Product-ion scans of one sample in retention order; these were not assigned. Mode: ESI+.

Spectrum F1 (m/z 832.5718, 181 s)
peaks <- data.frame(mz = c(184.0730, 664.4540, 778.5388, 794.5329, 796.5460, 812.5396, 814.5557, 830.5528, 832.5673),
  i = c(320, 85, 61, 48, 136, 219, 532, 999, 995))

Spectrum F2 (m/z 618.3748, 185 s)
peaks <- data.frame(mz = c(133.0643, 184.0735, 263.1258, 264.1269, 397.2037, 408.3160, 411.1832, 431.3852, 464.3903, 510.3926, 531.2734, 532.2775, 536.4063, 548.3774, 559.4680, 577.3344, 577.4709, 618.3767),
  i = c(85, 76, 130, 55, 153, 61, 93, 72, 65, 999, 676, 538, 526, 69, 59, 199, 82, 88))

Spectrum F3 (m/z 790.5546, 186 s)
peaks <- data.frame(mz = c(184.0725, 339.2492, 510.3888, 531.2719, 532.2748, 536.4065, 618.4735, 619.4891, 690.4661, 754.5355, 772.5455, 790.5508),
  i = c(353, 130, 158, 136, 89, 84, 67, 999, 559, 78, 311, 591))

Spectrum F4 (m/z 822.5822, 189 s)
peaks <- data.frame(mz = c(184.0727, 496.3381, 650.4340, 704.4813, 772.5438, 788.5389, 804.5551, 806.5507, 822.5809),
  i = c(179, 17, 29, 27, 27, 23, 44, 418, 999))

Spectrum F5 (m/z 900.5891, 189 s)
peaks <- data.frame(mz = c(184.0728, 804.5573, 806.5511, 822.5806, 882.5808, 900.5870),
  i = c(135, 51, 175, 999, 70, 558))

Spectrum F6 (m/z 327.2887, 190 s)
peaks <- data.frame(mz = c(57.0329, 57.0744, 71.0865, 81.0685, 302.3067, 327.2852),
  i = c(73, 327, 162, 29, 438, 999))

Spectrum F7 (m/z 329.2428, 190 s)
peaks <- data.frame(mz = c(168.0557, 302.3023, 327.0785, 327.2904, 329.2395),
  i = c(98, 264, 160, 999, 635))

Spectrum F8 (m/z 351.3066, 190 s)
peaks <- data.frame(mz = c(233.0341, 253.2533, 327.0788, 327.2876, 328.0892, 328.1926, 329.2393, 351.3076),
  i = c(116, 172, 34, 753, 35, 46, 315, 999))

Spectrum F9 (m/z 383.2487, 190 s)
peaks <- data.frame(mz = c(253.2513, 271.2621, 327.2882, 329.2398, 341.2348, 345.2995, 351.3070, 359.2465, 362.3267),
  i = c(192, 50, 999, 48, 102, 421, 201, 53, 63))

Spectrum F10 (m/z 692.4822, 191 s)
peaks <- data.frame(mz = c(184.0726, 219.1740, 327.2885, 345.3022, 553.2522, 580.3738, 597.3987, 597.4444, 692.4835),
  i = c(221, 999, 132, 67, 281, 45, 389, 104, 618))

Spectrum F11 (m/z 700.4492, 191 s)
peaks <- data.frame(mz = c(184.0726, 219.1737, 327.2896, 345.2991, 517.3851, 553.2543, 597.3968, 597.4475, 641.3782, 659.2860, 692.4830, 700.4518),
  i = c(67, 91, 19, 11, 154, 54, 78, 16, 201, 38, 224, 999))

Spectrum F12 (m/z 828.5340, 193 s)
peaks <- data.frame(mz = c(184.0729, 778.5331, 788.5444, 796.5469, 798.5576, 810.5265, 814.5566, 828.5363),
  i = c(288, 146, 60, 322, 47, 137, 999, 655))

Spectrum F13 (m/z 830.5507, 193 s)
peaks <- data.frame(mz = c(184.0734, 778.5379, 794.5358, 796.5470, 810.5222, 812.5430, 814.5587, 828.5382, 830.5552),
  i = c(180, 41, 41, 104, 59, 107, 316, 407, 999))

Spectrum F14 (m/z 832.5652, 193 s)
peaks <- data.frame(mz = c(184.0732, 794.5333, 796.5489, 812.5435, 814.5567, 828.5369, 830.5535, 832.5689),
  i = c(195, 35, 74, 71, 196, 163, 636, 999))

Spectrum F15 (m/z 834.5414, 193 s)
peaks <- data.frame(mz = c(184.0727, 796.5475, 812.5395, 814.5540, 828.5339, 830.5536, 832.5688, 834.5536),
  i = c(164, 41, 33, 116, 65, 227, 699, 999))

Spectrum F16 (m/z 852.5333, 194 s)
peaks <- data.frame(mz = c(184.0728, 775.4512, 793.4598, 814.5590, 830.5493, 832.5631, 834.5528, 852.5338),
  i = c(125, 42, 51, 57, 129, 377, 999, 414))

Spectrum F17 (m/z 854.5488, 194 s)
peaks <- data.frame(mz = c(184.0729, 669.4692, 671.4861, 775.4496, 793.4567, 795.4721, 814.5588, 816.5825, 830.5568, 832.5671, 834.5551, 836.5461, 852.5369, 854.5533),
  i = c(109, 86, 46, 37, 151, 116, 47, 41, 92, 301, 887, 43, 632, 999))

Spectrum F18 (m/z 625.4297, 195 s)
peaks <- data.frame(mz = c(219.1735, 383.3340, 507.3759, 602.3528, 602.4313, 602.4777, 625.4343),
  i = c(143, 70, 53, 999, 44, 124, 274))

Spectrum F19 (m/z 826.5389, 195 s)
peaks <- data.frame(mz = c(184.0730, 602.3532, 602.4864, 625.4309, 638.3066, 638.4233, 768.5168, 772.5496, 786.5245, 826.5314),
  i = c(392, 354, 88, 202, 56, 119, 63, 41, 884, 999))

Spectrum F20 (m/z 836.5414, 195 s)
peaks <- data.frame(mz = c(184.0730, 602.3545, 602.4822, 625.4299, 638.4266, 653.4694, 767.4372, 772.5546, 777.4659, 786.5262, 790.5560, 818.5275, 826.5309, 836.5434),
  i = c(108, 69, 17, 37, 32, 79, 14, 16, 97, 193, 27, 17, 348, 999))

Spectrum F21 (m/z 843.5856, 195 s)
peaks <- data.frame(mz = c(184.0730, 653.4736, 777.4646, 786.5273, 826.5342, 836.5438, 843.5857),
  i = c(82, 113, 171, 111, 208, 999, 68))

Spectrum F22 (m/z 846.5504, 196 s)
peaks <- data.frame(mz = c(184.0730, 653.4746, 777.4645, 786.5257, 807.5646, 825.5772, 826.5311, 828.5381, 836.5433, 843.5779, 846.5524),
  i = c(215, 84, 116, 88, 33, 53, 140, 103, 739, 145, 999))

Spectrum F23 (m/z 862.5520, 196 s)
peaks <- data.frame(mz = c(184.0728, 679.4874, 777.4660, 786.5297, 803.4793, 826.5316, 828.5377, 836.5419, 843.5797, 844.5975, 846.5521, 862.5579),
  i = c(84, 75, 24, 22, 102, 40, 59, 180, 29, 31, 509, 999))

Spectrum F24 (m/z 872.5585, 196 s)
peaks <- data.frame(mz = c(184.0729, 679.4899, 803.4810, 814.5600, 836.5422, 846.5449, 854.5509, 862.5560, 872.5616),
  i = c(130, 121, 140, 76, 80, 203, 65, 999, 937))

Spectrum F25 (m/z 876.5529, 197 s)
peaks <- data.frame(mz = c(184.0726, 803.4786, 814.5555, 817.4548, 822.5541, 840.5679, 846.5491, 854.5498, 858.5789, 862.5551, 872.5615),
  i = c(234, 55, 88, 43, 64, 59, 67, 82, 207, 408, 999))

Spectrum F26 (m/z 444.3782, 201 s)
peaks <- data.frame(mz = c(59.0623, 253.2533, 317.2805, 327.2890, 328.0783, 328.0898, 328.2239, 334.3096, 342.2403, 345.2290, 345.2985, 360.2468, 384.2818, 399.2484, 444.3817),
  i = c(999, 51, 86, 497, 87, 47, 53, 133, 123, 50, 156, 42, 46, 57, 293))

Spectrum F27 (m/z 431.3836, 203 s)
peaks <- data.frame(mz = c(149.0225, 167.0333, 236.1611, 250.1769, 279.1590, 301.1395, 383.3280, 391.2824, 408.3089, 413.2638, 413.3318),
  i = c(128, 54, 43, 76, 42, 67, 90, 143, 50, 999, 41))

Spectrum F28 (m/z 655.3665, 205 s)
peaks <- data.frame(mz = c(637.3119, 638.3129),
  i = c(233, 999))

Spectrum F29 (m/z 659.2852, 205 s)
peaks <- data.frame(mz = c(637.3081, 638.3112, 655.3340, 659.2927),
  i = c(117, 999, 152, 368))

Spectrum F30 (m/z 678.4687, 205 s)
peaks <- data.frame(mz = c(184.0730, 582.2750, 637.3150, 638.3098, 655.3354, 659.2945, 678.4700),
  i = c(297, 43, 104, 895, 149, 782, 999))

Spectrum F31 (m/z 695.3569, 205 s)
peaks <- data.frame(mz = c(59.0630, 184.0733, 638.3095, 655.3354, 659.2897, 678.4698, 695.3596),
  i = c(140, 239, 441, 62, 341, 840, 999))

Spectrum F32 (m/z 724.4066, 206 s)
peaks <- data.frame(mz = c(88.1130, 184.0722, 638.3075, 655.3389, 659.2964, 678.4675, 695.3591),
  i = c(48, 59, 226, 47, 198, 519, 999))

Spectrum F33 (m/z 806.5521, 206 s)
peaks <- data.frame(mz = c(184.0729, 638.3059, 659.2902, 678.4678, 695.3587, 724.4282, 772.5469, 806.5524),
  i = c(205, 83, 59, 181, 358, 201, 23, 999))

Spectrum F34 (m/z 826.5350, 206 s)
peaks <- data.frame(mz = c(184.0730, 629.4741, 753.4661, 794.5297, 806.5522, 812.5417, 826.5338),
  i = c(138, 88, 123, 134, 135, 999, 278))

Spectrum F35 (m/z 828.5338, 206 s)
peaks <- data.frame(mz = c(184.0731, 629.4769, 753.4684, 772.5460, 790.5554, 794.5320, 806.5554, 812.5420, 826.5338, 828.5355),
  i = c(196, 64, 99, 50, 72, 117, 114, 904, 545, 999))

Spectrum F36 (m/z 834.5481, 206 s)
peaks <- data.frame(mz = c(184.0731, 651.4581, 753.4680, 769.4517, 775.4473, 790.5592, 794.5328, 806.5533, 810.5364, 812.5403, 826.5311, 828.5358, 834.5506),
  i = c(139, 38, 37, 48, 60, 30, 49, 53, 29, 381, 222, 711, 999))

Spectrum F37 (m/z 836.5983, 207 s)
peaks <- data.frame(mz = c(184.0730, 651.4574, 653.4728, 678.4691, 775.4475, 777.4677, 800.5746, 812.5413, 818.5884, 826.5344, 828.5347, 834.5522),
  i = c(275, 69, 260, 87, 100, 430, 59, 199, 152, 131, 394, 999))

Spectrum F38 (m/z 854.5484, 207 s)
peaks <- data.frame(mz = c(184.0733, 653.4742, 777.4656, 818.5868, 834.5316, 836.5583, 854.5485),
  i = c(86, 153, 211, 57, 66, 999, 331))

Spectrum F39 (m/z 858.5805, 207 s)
peaks <- data.frame(mz = c(184.0725, 653.4738, 671.4841, 675.5136, 777.4664, 795.4726, 799.5093, 818.5870, 822.5604, 834.5539, 836.5430, 836.5924, 840.5731, 854.5504, 858.5831),
  i = c(112, 76, 27, 21, 107, 55, 30, 44, 25, 47, 347, 229, 79, 407, 999))

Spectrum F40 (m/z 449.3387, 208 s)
peaks <- data.frame(mz = c(59.0624, 149.0220, 177.0077, 177.0418, 195.0285, 195.0530, 219.0558, 237.0590, 279.0936, 279.2332),
  i = c(999, 282, 42, 87, 83, 82, 170, 146, 183, 53))

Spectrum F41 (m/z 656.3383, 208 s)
peaks <- data.frame(mz = c(581.2441, 637.3057, 639.3115, 654.3265, 656.3358),
  i = c(45, 999, 225, 150, 58))

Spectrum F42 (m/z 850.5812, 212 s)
peaks <- data.frame(mz = c(184.0726, 780.5488, 791.4340, 792.5629, 798.5594, 816.5695, 832.5682, 850.5748),
  i = c(194, 266, 25, 42, 532, 581, 42, 999))

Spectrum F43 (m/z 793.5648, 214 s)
peaks <- data.frame(mz = c(184.0726, 185.0755, 186.0769, 773.5453, 775.5541, 793.5657),
  i = c(134, 47, 31, 7, 187, 999))

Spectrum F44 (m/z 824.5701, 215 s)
peaks <- data.frame(mz = c(184.0727, 775.5550, 788.5538, 793.5642, 806.5641, 812.5387, 824.5729),
  i = c(206, 152, 133, 793, 333, 53, 999))

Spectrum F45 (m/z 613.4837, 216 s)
peaks <- data.frame(mz = c(149.0232, 167.0331, 191.0683, 209.0789, 279.1594, 301.1399, 391.2831, 413.2640, 436.3413, 613.4767),
  i = c(999, 168, 78, 97, 174, 67, 706, 929, 452, 244))

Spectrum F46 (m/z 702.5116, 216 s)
peaks <- data.frame(mz = c(149.0223, 167.0347, 177.0912, 184.0716, 191.0684, 209.0807, 279.1583, 301.1333, 310.3055, 391.2810, 413.2658, 436.3414, 521.4554, 613.4772, 702.5081),
  i = c(599, 172, 106, 48, 109, 113, 216, 50, 49, 719, 999, 316, 46, 427, 332))

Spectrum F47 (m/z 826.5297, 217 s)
peaks <- data.frame(mz = c(184.0727, 629.4737, 753.4658, 806.5500, 812.5410, 826.5345),
  i = c(83, 216, 242, 80, 999, 148))

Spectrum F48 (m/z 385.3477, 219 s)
peaks <- data.frame(mz = c(249.2532, 267.2652, 285.2789, 298.3094, 341.3029, 342.0984, 359.3150, 367.3294, 376.3290, 376.3495, 385.3422),
  i = c(68, 163, 70, 689, 999, 92, 490, 103, 72, 60, 248))

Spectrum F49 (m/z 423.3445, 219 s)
peaks <- data.frame(mz = c(135.1149, 159.1163, 267.2667, 267.2772, 285.2776, 298.3093, 324.3364, 341.3049, 359.3154, 367.3286, 376.3434, 385.3472, 423.3429),
  i = c(40, 50, 126, 44, 66, 632, 89, 999, 633, 80, 183, 193, 490))

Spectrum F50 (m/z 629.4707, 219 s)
peaks <- data.frame(mz = c(267.2660, 285.2752, 298.3096, 341.3045, 359.3150, 367.3327, 376.3385, 385.3438, 423.3420, 611.4637),
  i = c(150, 75, 733, 999, 539, 134, 52, 212, 643, 179))

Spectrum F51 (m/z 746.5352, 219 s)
peaks <- data.frame(mz = c(184.0726, 298.3096, 341.3039, 359.3132, 385.3434, 423.3430, 611.4642, 629.4705, 728.5186, 746.5276),
  i = c(508, 88, 166, 84, 43, 130, 63, 57, 999, 597))

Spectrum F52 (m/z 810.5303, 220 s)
peaks <- data.frame(mz = c(184.0731, 690.4670, 751.4501, 772.5466, 790.5574, 810.5248),
  i = c(513, 50, 56, 363, 999, 354))

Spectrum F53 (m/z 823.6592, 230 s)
peaks <- data.frame(mz = c(184.0725, 423.3215, 441.3323, 483.3784, 640.4965, 764.4890, 805.5530, 823.6503),
  i = c(144, 999, 88, 58, 147, 243, 348, 810))

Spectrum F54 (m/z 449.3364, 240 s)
peaks <- data.frame(mz = c(59.0631, 149.0226, 167.0328, 279.1563, 301.1420, 391.2820, 401.3474, 413.2654, 436.3425, 449.3389),
  i = c(825, 554, 86, 65, 70, 476, 69, 999, 452, 85))

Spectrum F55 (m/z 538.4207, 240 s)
peaks <- data.frame(mz = c(149.0222, 279.1635, 383.3271, 391.2823, 401.3378, 413.2653, 436.3409, 449.3354, 538.4220),
  i = c(272, 67, 41, 332, 75, 999, 396, 172, 460))

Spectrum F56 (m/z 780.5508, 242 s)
peaks <- data.frame(mz = c(184.0720, 383.3278, 564.4354, 780.5470),
  i = c(303, 182, 999, 642))

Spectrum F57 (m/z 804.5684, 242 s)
peaks <- data.frame(mz = c(184.0721, 383.3289, 413.2646, 414.2674, 564.4355, 780.5500, 786.5601, 804.5675),
  i = c(417, 84, 112, 93, 408, 500, 135, 999))

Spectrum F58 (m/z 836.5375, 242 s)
peaks <- data.frame(mz = c(184.0725, 637.4794, 653.4728, 658.4443, 761.4715, 777.4631, 780.5522, 790.5704, 804.5732, 808.5805, 820.5468, 826.5872, 836.5383),
  i = c(152, 116, 71, 28, 109, 155, 30, 155, 82, 371, 593, 682, 999))

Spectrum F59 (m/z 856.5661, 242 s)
peaks <- data.frame(mz = c(184.0730, 777.4630, 780.5526, 798.5648, 806.5667, 808.5838, 820.5477, 824.5773, 826.5882, 836.5377, 838.5699, 842.5892, 856.5681),
  i = c(333, 51, 111, 89, 269, 43, 82, 582, 90, 274, 53, 999, 959))

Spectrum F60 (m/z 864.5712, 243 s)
peaks <- data.frame(mz = c(184.0726, 780.5488, 805.4932, 806.5613, 824.5760, 836.5433, 842.5866, 856.5661, 860.5973, 864.5688),
  i = c(79, 46, 64, 47, 142, 49, 250, 295, 999, 522))

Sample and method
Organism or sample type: Homo sapiens
Study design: Human plasma lipidomics after dietary interventions: a saturated versus monounsaturated fat diet for 4 weeks, or overfeeding for 2 weeks. Runs are mostly individual plasma samples plus reference pooled samples.
Material: plasma
Data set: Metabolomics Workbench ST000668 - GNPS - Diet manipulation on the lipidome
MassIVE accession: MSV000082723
